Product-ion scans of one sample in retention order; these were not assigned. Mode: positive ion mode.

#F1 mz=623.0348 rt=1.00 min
623.028 81
558.017 47
541.011 17
540.007 100
477.989 50
475.996 28
455.989 16
413.982 13
393.974 21
331.954 16

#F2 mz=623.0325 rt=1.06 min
623.028 92
558.018 47
541.012 19
540.005 100
477.989 45
455.990 19
413.977 30
393.973 30
351.960 16
331.957 18

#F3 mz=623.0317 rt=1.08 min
623.032 68
558.018 38
541.013 19
540.005 100
477.990 35
475.993 26
457.985 11
415.971 17
413.979 21
393.982 18

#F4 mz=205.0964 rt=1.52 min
189.073 5
188.070 50
170.057 10
159.088 11
147.062 7
146.057 100
144.078 17
143.073 5
132.078 10
118.062 20

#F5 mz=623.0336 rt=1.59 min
623.033 82
558.015 30
540.009 100
477.989 22
475.996 15
455.994 17
415.972 8
413.980 19
393.966 14
287.952 9

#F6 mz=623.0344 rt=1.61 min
623.031 66
558.018 32
540.007 100
478.990 15
477.993 41
475.999 18
455.992 23
415.973 21
393.968 30
289.945 11

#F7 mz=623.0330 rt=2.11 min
623.031 84
558.023 30
541.013 14
540.007 100
477.989 40
475.993 22
455.981 15
415.976 23
393.969 25
331.957 12

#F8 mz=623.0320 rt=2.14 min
623.033 100
558.018 39
540.007 72
477.991 37
476.000 27
455.987 13
415.975 9
413.970 15
393.974 15
373.966 10

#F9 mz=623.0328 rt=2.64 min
623.035 100
558.021 28
540.007 78
538.018 12
477.996 46
475.996 18
455.990 26
413.977 21
393.972 23
331.956 26

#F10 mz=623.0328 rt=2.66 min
623.034 67
558.018 47
541.015 15
540.009 100
477.991 25
475.990 19
455.990 15
393.969 15
353.960 24
309.952 13

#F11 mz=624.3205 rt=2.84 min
622.030 100
558.015 9
540.010 16
477.987 5
380.229 5
244.131 14
226.118 7
157.095 18
129.099 8
70.060 11

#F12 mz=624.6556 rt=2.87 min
623.036 19
622.029 100
558.023 7
540.007 19
477.988 9
244.132 6
157.096 8
155.080 6
129.101 6
70.061 6

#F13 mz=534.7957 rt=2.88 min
477.283 21
380.231 69
283.179 36
244.129 35
195.111 29
155.079 100
127.084 92
126.052 29
98.055 19
70.060 36

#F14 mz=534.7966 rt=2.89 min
380.230 56
283.176 37
252.137 24
244.129 48
155.080 100
129.100 25
127.084 79
126.052 35
98.056 25
70.060 63

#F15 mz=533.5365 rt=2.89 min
380.229 35
283.175 19
252.134 23
244.129 32
195.110 18
155.079 77
129.099 14
127.084 100
126.051 16
70.060 34

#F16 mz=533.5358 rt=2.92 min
477.287 19
380.228 39
283.178 49
252.135 17
244.126 34
155.080 100
129.100 20
127.083 81
126.052 32
70.059 34

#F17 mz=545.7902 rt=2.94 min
341.182 41
244.129 51
195.109 17
155.079 71
147.073 23
127.084 82
126.052 31
98.057 32
84.040 24
70.060 100

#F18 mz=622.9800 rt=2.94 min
558.026 26
540.007 58
477.990 22
393.975 27
245.130 14
244.129 100
155.080 70
147.075 34
130.046 18
127.083 77

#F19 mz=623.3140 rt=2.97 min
558.011 31
540.007 100
477.992 45
393.968 42
245.128 35
244.129 74
155.080 66
147.074 40
127.084 68
70.059 41

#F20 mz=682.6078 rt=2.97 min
380.228 55
283.176 43
244.129 100
226.119 28
157.094 80
155.079 25
147.074 37
129.099 85
127.084 32
70.060 46

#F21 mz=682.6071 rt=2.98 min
380.232 49
283.176 34
244.130 100
226.119 35
157.096 67
155.079 29
147.074 30
129.099 35
127.085 26
70.060 54

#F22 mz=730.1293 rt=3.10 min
380.231 19
283.174 18
244.129 100
195.112 19
155.080 75
147.074 33
127.083 46
126.052 15
98.057 15
70.060 60

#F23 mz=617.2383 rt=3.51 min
540.003 26
286.103 33
277.122 23
213.159 33
185.164 100
166.084 45
120.078 68
101.068 25
86.092 81
72.076 37

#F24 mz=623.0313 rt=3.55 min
623.034 66
558.019 32
540.007 100
477.988 29
475.992 18
455.986 15
415.975 12
413.985 14
393.972 16
331.952 18

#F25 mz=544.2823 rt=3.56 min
530.776 31
367.195 31
272.135 29
255.105 33
205.098 32
188.070 100
159.089 34
146.059 34
110.068 36
70.060 47

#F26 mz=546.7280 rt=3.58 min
544.278 43
530.276 31
479.754 22
367.198 20
255.109 27
188.069 100
159.089 21
146.058 26
110.067 20
70.060 22

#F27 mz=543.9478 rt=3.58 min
530.276 39
367.699 21
367.200 23
272.135 22
255.109 51
188.070 100
159.090 29
146.058 27
110.067 32
70.060 29

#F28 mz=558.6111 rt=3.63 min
544.272 18
530.276 17
255.109 33
205.096 17
188.070 100
159.089 24
146.058 31
110.068 24
84.040 18
70.060 36

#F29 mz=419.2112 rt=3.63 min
367.196 26
353.198 28
255.108 43
188.070 100
159.091 31
146.057 43
144.077 18
110.068 54
84.039 26
70.060 36

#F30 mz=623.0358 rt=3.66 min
623.030 100
558.019 37
540.008 89
477.982 20
475.999 25
455.994 24
413.980 20
391.972 14
331.951 19
120.077 12

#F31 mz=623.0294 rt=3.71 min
623.033 80
558.016 27
540.004 100
477.987 27
475.996 22
455.994 13
415.973 22
393.970 29
331.959 13
86.091 12

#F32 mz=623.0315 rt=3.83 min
623.033 98
558.017 32
541.003 23
540.003 100
477.989 34
475.994 27
455.985 22
393.969 26
331.951 20
120.076 22

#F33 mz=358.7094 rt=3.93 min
259.154 23
254.160 41
237.134 40
195.111 19
185.101 39
173.126 100
120.078 28
116.066 29
86.092 50
70.060 20

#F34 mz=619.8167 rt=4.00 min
558.017 19
540.994 15
540.006 100
477.985 35
475.989 29
415.975 25
413.966 13
393.972 20
216.098 13
70.059 11

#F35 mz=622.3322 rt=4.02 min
558.015 27
540.010 100
477.988 45
475.996 32
455.989 30
413.972 20
393.975 23
231.095 22
129.096 26
120.077 27

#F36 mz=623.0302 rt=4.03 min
623.031 80
558.021 47
540.006 100
477.990 33
475.992 19
455.986 19
415.969 17
393.975 24
229.151 20
86.093 20

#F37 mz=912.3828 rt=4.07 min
670.266 49
555.239 64
426.200 68
415.255 100
284.159 46
266.150 42
231.171 46
185.092 55
167.080 48
86.092 49

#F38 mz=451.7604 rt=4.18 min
401.229 12
373.234 17
322.189 17
254.162 36
237.134 19
185.102 26
173.126 100
120.077 13
86.092 31
70.060 22

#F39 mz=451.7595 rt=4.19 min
401.231 16
373.237 13
302.171 15
254.160 50
237.133 27
195.111 12
185.101 29
173.127 100
86.092 38
70.060 20

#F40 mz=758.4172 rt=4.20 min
460.242 6
288.157 17
201.088 8
188.110 15
187.106 100
155.083 6
136.069 6
129.102 9
86.092 6
70.060 10

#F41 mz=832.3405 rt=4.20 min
698.252 5
681.236 6
583.240 11
541.224 12
454.195 6
442.164 6
230.158 14
229.155 100
86.092 5
70.060 9

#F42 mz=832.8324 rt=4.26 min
541.231 7
455.176 9
442.156 8
360.103 5
340.150 6
245.077 9
230.158 13
229.154 100
86.092 7
70.060 11

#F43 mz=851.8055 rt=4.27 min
808.001 21
806.326 9
805.815 11
802.816 8
639.705 12
639.212 18
230.158 8
229.153 100
86.091 8
70.059 15

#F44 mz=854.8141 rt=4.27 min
806.326 9
805.819 8
802.818 6
642.216 7
639.719 12
639.207 18
230.161 14
229.155 100
86.091 7
70.059 15

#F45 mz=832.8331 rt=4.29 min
541.228 13
455.178 11
442.157 7
412.186 5
396.106 5
245.077 10
230.161 15
229.154 100
86.092 8
70.061 12

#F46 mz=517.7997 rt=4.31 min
201.122 40
201.087 46
173.127 80
129.100 45
120.077 100
102.051 39
90.050 21
86.091 26
84.077 30
84.040 29

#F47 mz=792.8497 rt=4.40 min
699.242 11
460.165 10
455.175 28
360.105 17
245.078 19
230.156 10
229.154 100
216.099 10
86.091 12
70.060 11

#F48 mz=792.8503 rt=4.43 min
699.245 11
455.180 25
409.172 14
360.105 21
340.152 19
245.077 14
229.154 100
216.096 10
86.093 23
70.060 24

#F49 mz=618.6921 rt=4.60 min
558.017 39
540.007 100
477.987 54
342.183 30
260.196 44
243.132 38
225.124 27
129.099 68
86.090 51
84.079 29

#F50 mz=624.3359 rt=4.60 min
622.030 100
558.017 6
540.009 15
477.991 7
475.988 8
393.973 5
217.077 6
116.068 7

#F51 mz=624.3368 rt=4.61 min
622.030 100
558.021 4
540.002 12
477.987 8
217.082 5
201.123 5
189.087 6
116.066 10
110.070 6

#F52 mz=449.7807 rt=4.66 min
431.260 28
430.259 100
413.232 25
214.130 40
197.101 21
169.107 17
157.108 13
142.096 20
86.092 63
70.060 39

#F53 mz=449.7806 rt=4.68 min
441.228 14
431.262 21
430.257 100
413.231 29
214.129 30
197.103 27
142.094 23
112.084 13
86.091 57
70.060 41

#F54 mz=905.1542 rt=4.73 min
701.349 36
555.291 24
430.232 43
351.203 24
238.118 27
234.108 100
201.086 25
197.129 24
147.075 60
86.093 54

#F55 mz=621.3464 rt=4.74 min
558.018 52
540.006 100
477.992 49
475.995 34
393.967 26
358.211 20
244.167 26
129.100 24
120.079 25
86.096 20

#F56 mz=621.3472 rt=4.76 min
558.012 49
540.005 100
477.990 51
476.002 51
455.990 29
413.980 26
393.970 21
289.953 16
129.099 20
86.090 16

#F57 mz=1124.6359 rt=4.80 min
1124.623 24
928.499 20
927.501 60
926.497 100
782.460 28
781.457 54
682.392 12
584.326 15
583.325 69
455.265 15

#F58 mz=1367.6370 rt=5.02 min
1367.638 8
834.371 15
833.365 28
815.354 9
720.274 9
546.275 12
534.223 12
500.215 17
416.238 13
415.235 100

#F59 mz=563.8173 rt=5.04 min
384.204 27
373.238 23
312.154 28
254.160 76
237.135 39
225.121 30
197.127 51
185.102 26
173.127 26
86.092 100

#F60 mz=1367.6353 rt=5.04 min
1367.640 19
834.371 18
833.372 39
815.352 11
720.286 24
546.275 9
534.228 11
416.239 31
415.234 100
211.143 23

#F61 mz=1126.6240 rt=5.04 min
1126.624 100
449.239 3
237.135 4

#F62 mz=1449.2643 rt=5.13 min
876.461 9
731.399 15
730.403 46
729.395 100
632.340 29
614.331 15
536.289 14
535.292 29
438.234 18
264.170 8

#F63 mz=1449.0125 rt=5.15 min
877.466 9
876.465 12
731.398 10
730.395 43
729.394 100
632.336 25
614.333 19
536.291 7
535.289 29
438.237 13

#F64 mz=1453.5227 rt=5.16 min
731.403 12
730.397 69
729.392 100
633.340 11
632.340 28
615.339 10
614.327 21
536.287 14
535.287 21
438.236 22

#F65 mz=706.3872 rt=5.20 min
584.329 33
583.325 100
455.267 56
342.185 45
326.171 33
227.102 47
175.106 73
171.147 40
118.083 31
104.049 49

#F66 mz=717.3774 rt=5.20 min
619.317 18
618.810 67
618.310 100
245.128 23
217.134 24
199.146 22
175.106 20
171.147 31
104.050 24
70.059 22

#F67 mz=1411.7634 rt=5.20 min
1411.763 100
1215.645 19
1214.635 39
1213.625 67
1106.627 13
782.460 31
781.466 56
759.374 13
631.316 40
583.324 27

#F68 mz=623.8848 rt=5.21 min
622.029 100
540.006 19
477.992 5
455.987 6
393.966 6
187.144 5

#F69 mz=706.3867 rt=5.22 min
584.328 55
583.327 100
455.265 61
342.182 54
306.151 34
227.102 53
175.107 49
171.147 38
129.100 36
104.049 53

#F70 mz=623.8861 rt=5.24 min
622.032 100
558.020 5
540.005 15
477.986 5
475.997 4
393.971 7

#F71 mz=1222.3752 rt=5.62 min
747.356 7
528.283 26
527.283 100
526.276 6
430.232 10
303.135 8
300.118 9
245.129 7
231.098 20
203.102 15

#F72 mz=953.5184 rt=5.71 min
588.318 7
345.199 15
344.183 100
247.129 20
229.119 17
228.134 7
227.103 33
199.106 32
120.078 12
70.060 8

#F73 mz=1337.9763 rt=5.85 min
556.274 8
486.299 8
388.229 18
387.225 100
369.214 12
268.163 7
211.141 23
204.089 7
183.148 9
138.054 7

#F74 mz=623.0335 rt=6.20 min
623.033 100
558.016 35
539.999 96
477.982 40
475.996 38
457.969 17
455.991 17
393.970 28
351.958 17
323.152 18

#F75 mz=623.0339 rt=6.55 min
623.032 100
558.013 27
540.007 71
477.993 45
475.997 15
455.989 31
393.971 21
269.934 16
197.074 14
191.068 16

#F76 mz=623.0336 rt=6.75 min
623.032 33
558.018 46
540.007 100
477.990 54
475.994 42
455.987 37
415.975 26
413.977 28
393.970 42
331.955 19

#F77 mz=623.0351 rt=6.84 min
623.032 67
559.028 19
558.014 35
540.007 100
477.989 58
455.984 32
353.961 18
279.117 22
137.056 22
123.038 20

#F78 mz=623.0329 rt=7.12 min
623.033 100
558.016 65
540.008 96
477.989 51
475.993 21
455.992 28
421.261 25
413.979 30
393.970 31
309.132 25

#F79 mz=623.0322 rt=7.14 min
623.031 82
558.015 28
540.008 100
477.988 31
475.996 21
455.981 21
413.971 17
393.974 34
289.943 16
121.060 17

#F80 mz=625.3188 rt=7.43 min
623.035 15
622.029 100
541.011 5
540.006 16
477.989 7
413.979 6
323.148 5
311.149 5
181.083 6
137.052 5

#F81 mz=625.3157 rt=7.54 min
623.031 25
622.029 100
540.004 15
477.984 8
475.996 5
455.983 8
415.969 4
193.085 5
181.086 5
123.039 6

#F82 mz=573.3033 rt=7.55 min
314.275 35
313.275 100
261.037 8
239.235 9
155.009 21
137.054 10
123.039 16
109.098 7
98.978 10
85.096 8

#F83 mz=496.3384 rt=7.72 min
496.341 15
313.273 10
185.074 11
184.072 100
124.998 6
104.103 33
86.092 6

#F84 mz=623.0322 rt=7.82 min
623.030 65
558.019 44
540.008 100
477.993 26
475.989 19
455.988 24
381.191 18
367.171 18
325.164 19
309.133 21

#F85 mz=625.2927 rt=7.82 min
623.031 21
622.028 100
558.020 8
540.009 16
477.991 9
413.979 8
351.177 6
341.166 6
123.040 7
121.059 6

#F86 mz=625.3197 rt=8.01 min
623.032 23
622.030 100
558.017 7
540.009 14
477.992 7
475.998 7
393.971 7
331.952 6
137.053 7
123.038 11

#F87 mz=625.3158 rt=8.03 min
623.029 31
622.028 100
558.019 8
540.007 23
477.985 8
475.994 6
455.993 6
413.973 9
393.971 8
123.038 6

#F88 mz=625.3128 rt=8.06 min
623.036 11
622.031 100
558.016 12
540.014 13
475.993 10
455.991 8
413.991 8
137.056 7
123.076 9
123.039 13

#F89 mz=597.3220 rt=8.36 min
342.313 6
341.306 100
329.161 6
309.129 6
295.161 6
211.092 6
173.022 6
155.008 16
123.037 13
98.980 15

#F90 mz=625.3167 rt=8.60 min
623.040 23
622.028 100
558.017 12
540.007 25
415.973 8
393.971 8
309.133 8
223.094 8
137.055 11
123.036 10

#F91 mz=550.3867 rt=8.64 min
550.387 11
211.090 4
193.084 6
191.065 5
185.074 5
184.071 100
179.066 6
123.036 6
104.103 28
86.093 4

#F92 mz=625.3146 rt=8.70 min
623.028 19
622.032 100
558.020 9
540.014 15
475.987 9
413.979 8
309.125 7
237.110 9
193.086 7
123.039 10

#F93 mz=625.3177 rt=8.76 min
623.028 15
622.031 100
558.022 7
540.008 27
413.982 7
289.944 8
267.115 7
265.105 8
181.081 8
123.040 8

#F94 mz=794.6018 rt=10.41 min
607.564 8
606.556 18
605.551 25
341.306 5
185.076 8
184.072 100

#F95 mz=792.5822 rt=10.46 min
606.554 16
605.552 38
352.287 5
341.303 4
339.288 4
214.083 8
185.075 7
184.072 100

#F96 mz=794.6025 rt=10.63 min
606.553 16
605.550 16
185.074 5
184.072 100
123.039 5

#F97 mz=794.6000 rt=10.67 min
606.556 11
605.552 13
185.072 5
184.072 100

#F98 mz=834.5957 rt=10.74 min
493.483 10
492.477 33
474.465 7
282.278 11
265.273 9
264.270 59
254.251 7
237.241 7
236.237 44
184.072 100

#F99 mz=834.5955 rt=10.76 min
493.480 10
492.480 28
462.473 8
282.280 15
265.273 7
264.269 73
254.251 10
237.240 13
236.238 70
184.072 100

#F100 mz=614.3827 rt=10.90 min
282.281 17
265.273 20
264.269 100
252.269 9
186.074 8
181.084 11
168.063 12
138.052 61
126.053 15
123.039 11

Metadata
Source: Homo sapiens
Acquired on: maXis
Sample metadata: material: sputum; method: Bruker maXis Impact II, C18 reversed-phase LC-MS/MS; clinical group: cystic fibrosis; extract: ethyl acetate and methanol
Project: Longitudinal CF Sputum Samples
Accession: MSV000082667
